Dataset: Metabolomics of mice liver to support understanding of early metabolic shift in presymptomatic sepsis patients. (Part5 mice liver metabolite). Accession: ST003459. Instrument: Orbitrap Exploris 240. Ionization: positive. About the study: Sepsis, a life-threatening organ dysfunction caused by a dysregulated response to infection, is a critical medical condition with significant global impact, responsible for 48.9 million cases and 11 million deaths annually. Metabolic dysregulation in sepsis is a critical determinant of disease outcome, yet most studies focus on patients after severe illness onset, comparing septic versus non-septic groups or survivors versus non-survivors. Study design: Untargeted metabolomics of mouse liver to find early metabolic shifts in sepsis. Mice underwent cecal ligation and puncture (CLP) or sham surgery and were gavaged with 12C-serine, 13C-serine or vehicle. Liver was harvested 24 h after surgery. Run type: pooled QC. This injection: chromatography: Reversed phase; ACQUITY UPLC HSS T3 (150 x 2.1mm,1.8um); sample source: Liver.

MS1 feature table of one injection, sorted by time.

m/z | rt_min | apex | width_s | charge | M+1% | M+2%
393.225 | 5.95 | 3.1e5 | 3 | - | - | -
394.744 | 5.95 | 2.9e5 | 3 | - | - | -
497.233 | 5.95 | 2.3e5 | 3 | - | - | -
475.251 | 5.95 | 2.2e5 | 3 | - | - | -
327.181 | 5.95 | 2.2e5 | 3 | 2 | 27 | -
428.287 | 5.95 | 1.5e5 | 2 | - | - | -
566.811 | 5.95 | 1.4e5 | 3 | - | - | -
264.188 | 5.95 | 1.3e5 | 3 | - | - | -
645.876 | 5.96 | 6.2e5 | 3 | 2 | 69 | -
310.174 | 5.96 | 5.4e5 | 3 | - | - | -
250.093 | 5.96 | 5.1e5 | 3 | - | - | -
199.144 | 5.96 | 4.8e5 | 3 | - | - | -
253.152 | 5.96 | 4.4e5 | 3 | - | - | -
405.733 | 5.96 | 4.3e5 | 3 | - | - | -
554.330 | 5.96 | 2.6e5 | 3 | - | - | -
526.361 | 5.96 | 2.4e5 | 3 | 2 | 60 | -
389.205 | 5.96 | 2.2e5 | 3 | - | - | -
755.412 | 5.96 | 2.0e5 | 3 | - | - | -
248.095 | 5.96 | 1.3e5 | 3 | - | - | -
350.217 | 5.97 | 1.0e6 | 3 | 3 | 53 | -
524.822 | 5.97 | 7.8e5 | 3 | 2 | 58 | -
361.198 | 5.97 | 6.2e5 | 3 | - | - | -
450.209 | 5.97 | 3.4e5 | 4 | 2 | 46 | -
344.228 | 5.97 | 2.9e5 | 3 | - | - | -
540.179 | 5.97 | 2.7e5 | 3 | - | - | -
572.313 | 5.97 | 2.2e5 | 3 | 3 | 123 | -
425.251 | 5.97 | 2.1e5 | 3 | - | - | -
444.293 | 5.97 | 1.5e5 | 3 | - | - | -
537.272 | 5.97 | 1.4e5 | 3 | 2 | 46 | -
485.933 | 5.98 | 2.8e5 | 3 | - | - | -
283.126 | 5.98 | 2.8e5 | 3 | - | - | -
708.371 | 5.98 | 2.3e5 | 3 | 3 | 125 | -
831.421 | 5.98 | 2.3e5 | 3 | - | - | -
183.149 | 5.98 | 1.7e5 | 3 | - | - | -
165.112 | 5.98 | 1.6e5 | 3 | - | - | -
485.599 | 5.98 | 1.6e5 | 3 | - | - | -
473.572 | 5.98 | 1.5e5 | 3 | - | - | -
197.128 | 5.98 | 1.3e5 | 3 | - | - | -
603.829 | 5.99 | 1.0e6 | 3 | 2 | 62 | -
254.094 | 5.99 | 9.1e5 | 3 | - | - | -
343.531 | 5.99 | 5.0e5 | 3 | 3 | 64 | -
501.303 | 5.99 | 4.9e5 | 3 | - | - | -
542.042 | 5.99 | 3.1e5 | 3 | - | - | -
658.341 | 5.99 | 3.0e5 | 3 | 3 | 101 | -
541.792 | 5.99 | 3.0e5 | 3 | 2 | 97 | -
352.187 | 5.99 | 2.7e5 | 3 | - | - | -
689.364 | 5.99 | 2.7e5 | 3 | 3 | 82 | -
523.285 | 5.99 | 2.4e5 | 3 | - | - | -
643.359 | 5.99 | 2.2e5 | 3 | - | - | -
722.053 | 5.99 | 2.2e5 | 3 | 3 | 145 | -
791.380 | 5.99 | 1.9e5 | 3 | - | - | -
508.590 | 5.99 | 1.7e5 | 3 | - | - | -
401.287 | 5.99 | 1.6e5 | 5 | - | - | -
332.218 | 5.99 | 1.3e5 | 3 | - | - | -
256.175 | 6.00 | 8.1e5 | 3 | - | - | -
462.238 | 6.00 | 6.5e5 | 3 | 1 | 23 | -
251.106 | 6.00 | 6.4e5 | 3 | - | - | -
133.086 | 6.00 | 6.1e5 | 3 | - | - | -
362.538 | 6.00 | 6.0e5 | 3 | 3 | 54 | -
409.172 | 6.00 | 5.9e5 | 3 | - | - | -
381.225 | 6.00 | 4.1e5 | 3 | 2 | 39 | -
255.131 | 6.00 | 3.8e5 | 5 | - | - | -
576.354 | 6.00 | 2.6e5 | 3 | - | - | -
269.096 | 6.00 | 2.6e5 | 3 | - | - | -
441.225 | 6.00 | 2.3e5 | 3 | 3 | 58 | -
177.112 | 6.00 | 1.6e5 | 3 | - | - | -
215.139 | 6.00 | 1.5e5 | 3 | - | - | -
475.265 | 6.01 | 1.3e6 | 3 | 2 | 50 | -
267.134 | 6.01 | 8.2e5 | 3 | - | - | -
508.237 | 6.01 | 5.3e5 | 3 | - | - | -
359.543 | 6.01 | 5.3e5 | 3 | - | - | -
490.281 | 6.01 | 5.0e5 | 3 | - | - | -
317.179 | 6.01 | 3.4e5 | 3 | - | - | -
274.212 | 6.01 | 2.9e5 | 3 | - | - | -
364.755 | 6.01 | 2.7e5 | 3 | - | - | -
229.118 | 6.01 | 2.6e5 | 3 | - | - | -
685.366 | 6.01 | 2.4e5 | 3 | 2 | 66 | -
359.229 | 6.01 | 2.4e5 | 3 | - | - | -
201.123 | 6.01 | 2.3e5 | 3 | - | - | -
685.615 | 6.01 | 2.0e5 | 3 | 2 | 57 | -
287.677 | 6.01 | 1.7e5 | 3 | - | - | -
213.160 | 6.03 | 3.5e5 | 3 | - | - | -
219.134 | 6.03 | 3.2e5 | 3 | - | - | -
351.243 | 6.03 | 2.2e5 | 4 | 3 | 73 | -
602.359 | 6.03 | 1.2e5 | 3 | - | - | -
302.207 | 6.04 | 1.1e6 | 3 | 1 | 18 | -
434.249 | 6.04 | 1.1e6 | 3 | 2 | 43 | -
373.245 | 6.04 | 6.3e5 | 3 | 1 | 22 | -
450.217 | 6.04 | 5.6e5 | 3 | - | - | -
470.633 | 6.04 | 4.5e5 | 3 | 3 | 76 | -
705.446 | 6.04 | 4.5e5 | 3 | 2 | 91 | -
397.232 | 6.04 | 4.3e5 | 3 | - | - | -
553.802 | 6.04 | 3.5e5 | 3 | 2 | 53 | -
221.095 | 6.04 | 3.5e5 | 3 | - | - | -
648.689 | 6.04 | 3.5e5 | 3 | 3 | 119 | -
845.509 | 6.04 | 3.0e5 | 3 | - | - | -
324.190 | 6.04 | 2.6e5 | 3 | - | - | -
449.714 | 6.04 | 2.4e5 | 3 | - | - | -
293.117 | 6.04 | 2.1e5 | 3 | - | - | -
584.206 | 6.04 | 2.0e5 | 3 | - | - | -
